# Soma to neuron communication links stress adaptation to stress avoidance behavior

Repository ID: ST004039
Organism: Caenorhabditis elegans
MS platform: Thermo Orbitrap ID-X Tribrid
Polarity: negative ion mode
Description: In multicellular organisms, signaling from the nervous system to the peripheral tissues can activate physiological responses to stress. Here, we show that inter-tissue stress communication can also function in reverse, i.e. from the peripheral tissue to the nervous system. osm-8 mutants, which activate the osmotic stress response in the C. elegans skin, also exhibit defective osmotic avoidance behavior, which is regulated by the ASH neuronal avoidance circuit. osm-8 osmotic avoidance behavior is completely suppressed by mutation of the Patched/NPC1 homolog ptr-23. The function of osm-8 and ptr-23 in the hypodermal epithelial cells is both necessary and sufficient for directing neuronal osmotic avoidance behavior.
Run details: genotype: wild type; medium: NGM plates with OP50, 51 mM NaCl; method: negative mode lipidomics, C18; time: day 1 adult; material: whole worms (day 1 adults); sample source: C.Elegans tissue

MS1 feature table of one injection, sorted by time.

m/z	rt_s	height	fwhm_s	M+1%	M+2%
294.2437	149	8.6e4	11	-	-
565.0675	150	1.5e5	8	-	-
660.3490	150	1.3e5	12	-	-
493.0327	150	6.9e4	6	-	-
377.1638	150	5.8e4	14	-	-
340.2490	150	5.8e4	12	-	-
532.3042	152	3.2e5	8	-	-
281.2121	152	9.9e4	30	-	-
367.0886	153	2.0e5	21	19	-
339.1996	155	1.4e5	11	-	-
409.2592	155	7.9e4	18	-	-
272.2310	155	5.8e4	30	-	-
506.2886	157	1.6e5	8	-	-
430.3534	157	1.5e5	12	-	-
466.2572	157	7.7e4	8	-	-
620.3563	157	5.6e4	8	-	-
273.1859	160	5.1e5	15	17	-
323.2590	160	2.2e5	21	27	-
501.0742	160	2.0e5	23	40	27
676.3826	160	7.6e4	27	-	-
470.3479	160	7.6e4	9	-	-
271.2277	161	4.1e5	14	-	-
378.2645	163	5.5e4	9	-	-
504.2728	164	5.5e5	8	24	-
282.2438	164	5.4e5	12	18	-
328.2492	164	3.6e5	12	-	-
318.2204	164	3.1e5	12	-	-
320.2174	164	9.1e4	9	-	-
380.2360	166	1.1e5	11	-	-
300.2544	166	1.1e5	11	-	-
390.2646	166	8.3e4	6	-	-
546.2809	167	1.1e5	6	-	-
360.2752	167	8.5e4	15	-	-
250.1891	167	7.0e4	18	-	-
720.4084	167	6.6e4	24	-	-
383.2224	167	5.7e4	9	-	-
443.3010	167	5.7e4	56	-	-
312.2543	169	3.8e5	12	25	-
381.2621	169	8.2e4	23	-	-
501.2338	169	6.1e4	64	-	-
